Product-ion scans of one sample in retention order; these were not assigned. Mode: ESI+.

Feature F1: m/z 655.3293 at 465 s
113.056 15
123.039 100
137.054 48
163.071 21
179.099 18
181.083 37
193.083 21
195.098 17
197.075 21
209.078 28
237.107 20
295.152 15
309.132 18
309.170 15

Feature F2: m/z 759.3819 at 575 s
121.061 6
123.040 13
137.053 11
184.071 100
193.077 9
197.076 8
221.113 7
237.110 8
251.125 6
253.104 6
355.165 7
367.175 7
397.179 7
439.229 8

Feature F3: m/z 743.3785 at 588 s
101.053 5
123.036 14
137.052 6
183.061 5
184.073 100
193.082 6
223.095 6
255.121 10
269.133 6
295.151 6
381.182 7
383.202 6
385.184 6
605.554 6

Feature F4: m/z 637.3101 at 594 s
147.113 8
239.047 8
337.024 36
338.029 4
393.087 47
394.095 8
469.120 6
525.180 44
526.182 11
581.243 100
582.248 31
583.257 6
637.308 23

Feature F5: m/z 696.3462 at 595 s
123.039 18
181.084 8
193.081 8
195.099 8
237.109 8
337.021 10
393.090 18
525.184 14
581.241 59
582.245 20
637.308 38
638.318 8
659.286 100
660.293 24

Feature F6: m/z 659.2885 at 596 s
121.060 9
123.039 15
137.055 6
195.095 8
209.081 7
237.108 7
253.103 6
255.121 7
279.122 6
327.177 6
329.153 6
343.177 6
417.288 6
659.289 100

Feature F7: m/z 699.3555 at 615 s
123.037 14
125.015 6
137.058 11
181.083 10
184.071 100
195.100 6
197.077 10
209.077 7
223.092 9
237.108 8
255.120 7
311.145 8
381.189 7
397.177 6

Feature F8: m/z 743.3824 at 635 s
123.038 18
137.052 12
153.051 5
181.080 9
183.063 4
184.072 100
185.077 5
195.097 8
197.077 4
209.076 7
251.122 6
255.118 5
385.195 5
605.549 5

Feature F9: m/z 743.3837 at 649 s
123.038 11
137.054 12
184.071 100
193.083 7
195.098 7
197.078 8
209.077 6
211.092 5
237.110 6
251.124 6
253.102 5
255.122 8
267.116 6
605.554 5

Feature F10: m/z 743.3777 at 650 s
123.037 12
137.055 6
181.082 8
184.072 100
193.082 15
197.079 7
207.099 7
209.080 8
255.122 9
311.143 6
323.145 5
325.165 5
385.191 10
605.556 8

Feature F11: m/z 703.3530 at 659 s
123.037 21
179.067 7
181.081 8
184.071 100
185.068 7
195.101 7
197.076 9
209.076 8
235.126 7
255.121 8
267.116 7
269.137 7
339.290 16
410.226 7

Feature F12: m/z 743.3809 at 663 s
123.037 14
137.053 9
181.083 10
184.072 100
185.073 8
195.097 8
197.075 8
209.076 6
237.107 4
251.128 5
253.105 8
255.117 6
385.186 6
605.550 4

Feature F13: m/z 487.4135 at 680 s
123.038 13
123.116 6
137.093 4
181.081 6
183.057 5
197.075 8
203.178 4
221.115 5
255.118 9
431.246 5
485.252 6
485.400 14
487.414 100

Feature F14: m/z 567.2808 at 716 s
123.038 36
181.082 20
209.080 14
279.120 14
281.292 17
282.281 93
283.283 22
295.119 14
299.305 15
309.168 14
310.311 100
311.316 20
323.149 16
327.341 16

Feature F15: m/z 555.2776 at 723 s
121.059 20
123.038 100
137.054 41
181.082 60
183.062 24
193.080 31
195.097 23
197.080 20
209.078 24
237.110 37
251.123 25
255.123 21
295.119 22
295.153 25

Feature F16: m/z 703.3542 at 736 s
123.039 19
137.054 11
184.066 7
193.080 8
237.110 8
251.124 8
255.118 10
267.123 7
325.168 7
329.163 8
341.154 13
387.200 9
701.429 100
701.561 8

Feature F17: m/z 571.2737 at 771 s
123.037 100
137.055 57
179.064 33
181.079 70
193.079 38
195.096 50
197.074 43
209.080 35
237.108 34
255.122 55
267.124 44
269.134 33
329.158 38
569.487 33

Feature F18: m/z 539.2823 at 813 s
123.037 12
137.056 7
177.089 5
181.082 5
195.096 7
209.077 7
237.107 7
281.295 17
282.280 100
283.282 17
295.116 5
295.148 4
299.304 20

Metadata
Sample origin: Homo sapiens
MS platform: maXis
Material: sputum
Clinical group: cystic fibrosis
Method: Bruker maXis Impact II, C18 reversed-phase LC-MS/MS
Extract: ethyl acetate and methanol
Data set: Longitudinal CF Sputum Samples
